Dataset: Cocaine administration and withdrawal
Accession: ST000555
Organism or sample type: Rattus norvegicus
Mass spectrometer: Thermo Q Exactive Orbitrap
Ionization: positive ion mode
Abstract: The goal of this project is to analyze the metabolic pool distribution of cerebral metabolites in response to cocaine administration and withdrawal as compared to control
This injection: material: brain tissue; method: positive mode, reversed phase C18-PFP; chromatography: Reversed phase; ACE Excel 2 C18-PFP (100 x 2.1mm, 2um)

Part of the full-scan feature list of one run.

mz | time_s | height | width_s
270.1 | 297 | 7.2e4 | 3
271.1 | 297 | 5.9e4 | 4
415.2 | 297 | 4.0e4 | 3
244.1 | 298 | 7.4e4 | 2
249.2 | 298 | 4.5e4 | 9
506.1 | 298 | 4.7e4 | 6
268.1 | 299 | 9.9e4 | 2
95.4 | 299 | 4.9e4 | 5
500.2 | 299 | 4.3e4 | 4
505.5 | 299 | 6.9e4 | 4
201.0 | 299 | 9.1e4 | 8
467.5 | 300 | 1.2e5 | 2
95.9 | 300 | 1.2e5 | 8
473.4 | 300 | 5.9e4 | 3
451.2 | 300 | 5.9e4 | 2
350.2 | 300 | 4.1e4 | 4
498.1 | 300 | 8.8e4 | 2
248.1 | 300 | 7.0e4 | 3
343.3 | 300 | 6.2e4 | 2
338.1 | 300 | 4.4e4 | 3
394.2 | 300 | 3.9e4 | 5
250.1 | 301 | 4.9e4 | 2
304.1 | 301 | 3.5e4 | 11
309.2 | 301 | 3.5e4 | 9
326.4 | 302 | 1.1e5 | 3
232.1 | 302 | 1.0e5 | 3
269.1 | 302 | 9.1e4 | 3
215.2 | 302 | 8.8e4 | 3
263.9 | 302 | 7.5e4 | 2
231.2 | 302 | 5.2e4 | 8
263.1 | 302 | 7.6e4 | 3
221.2 | 302 | 5.4e4 | 5
293.2 | 302 | 4.6e4 | 10
340.3 | 302 | 4.4e4 | 2
237.2 | 302 | 4.0e4 | 11
300.1 | 303 | 1.5e5 | 2
258.1 | 303 | 1.1e5 | 2
299.3 | 303 | 7.9e4 | 2
254.2 | 303 | 6.7e4 | 3
241.1 | 303 | 5.1e4 | 4
291.2 | 303 | 4.6e4 | 7
294.1 | 303 | 7.8e4 | 2
398.3 | 303 | 3.3e4 | 3
233.2 | 304 | 5.4e4 | 11
598.8 | 304 | 5.2e4 | 5
286.2 | 304 | 4.0e4 | 10
271.2 | 304 | 1.1e5 | 2
295.2 | 304 | 5.6e4 | 5
447.1 | 304 | 4.7e4 | 3
599.2 | 304 | 4.3e4 | 3
526.2 | 304 | 3.7e4 | 3
239.2 | 305 | 1.1e5 | 3
218.1 | 305 | 6.2e4 | 6
329.4 | 305 | 6.0e4 | 4
558.2 | 305 | 4.0e4 | 2
393.2 | 305 | 3.5e4 | 3
402.3 | 305 | 3.4e4 | 6
334.0 | 305 | 1.4e5 | 2
389.3 | 305 | 8.3e4 | 2
339.3 | 305 | 6.2e4 | 3
333.2 | 305 | 4.7e4 | 4
391.2 | 305 | 4.5e4 | 3
519.4 | 305 | 3.6e4 | 5
357.2 | 305 | 3.3e4 | 15
373.3 | 305 | 4.3e4 | 2
284.1 | 306 | 1.1e5 | 2
525.3 | 306 | 4.6e4 | 4
454.1 | 306 | 7.6e4 | 3
285.1 | 306 | 4.2e4 | 6
302.2 | 306 | 4.2e4 | 11
459.3 | 306 | 3.3e4 | 4
267.2 | 307 | 1.5e5 | 2
520.0 | 307 | 7.9e4 | 3
503.2 | 307 | 4.2e4 | 4
570.1 | 307 | 1.5e5 | 2
341.3 | 307 | 5.9e4 | 2
545.4 | 307 | 5.7e4 | 2
268.3 | 307 | 5.3e4 | 4
539.3 | 307 | 4.9e4 | 4
144.5 | 307 | 4.3e4 | 1
575.6 | 307 | 3.3e4 | 2
538.3 | 307 | 3.3e4 | 6
277.2 | 308 | 1.0e5 | 3
228.4 | 308 | 1.3e5 | 2
596.7 | 308 | 3.2e4 | 3
244.1 | 309 | 1.1e5 | 4
251.2 | 309 | 8.7e4 | 3
216.2 | 309 | 6.7e4 | 9
388.2 | 309 | 3.2e4 | 19
196.8 | 309 | 1.4e5 | 17
243.1 | 309 | 8.7e4 | 4
104.4 | 309 | 5.9e4 | 5
351.2 | 309 | 4.6e4 | 2
276.1 | 309 | 4.6e4 | 5
287.2 | 309 | 3.9e4 | 10
259.3 | 309 | 9.9e4 | 2
225.2 | 309 | 9.4e4 | 2
428.5 | 309 | 9.1e4 | 2
265.2 | 309 | 6.6e4 | 2
344.1 | 309 | 5.5e4 | 4
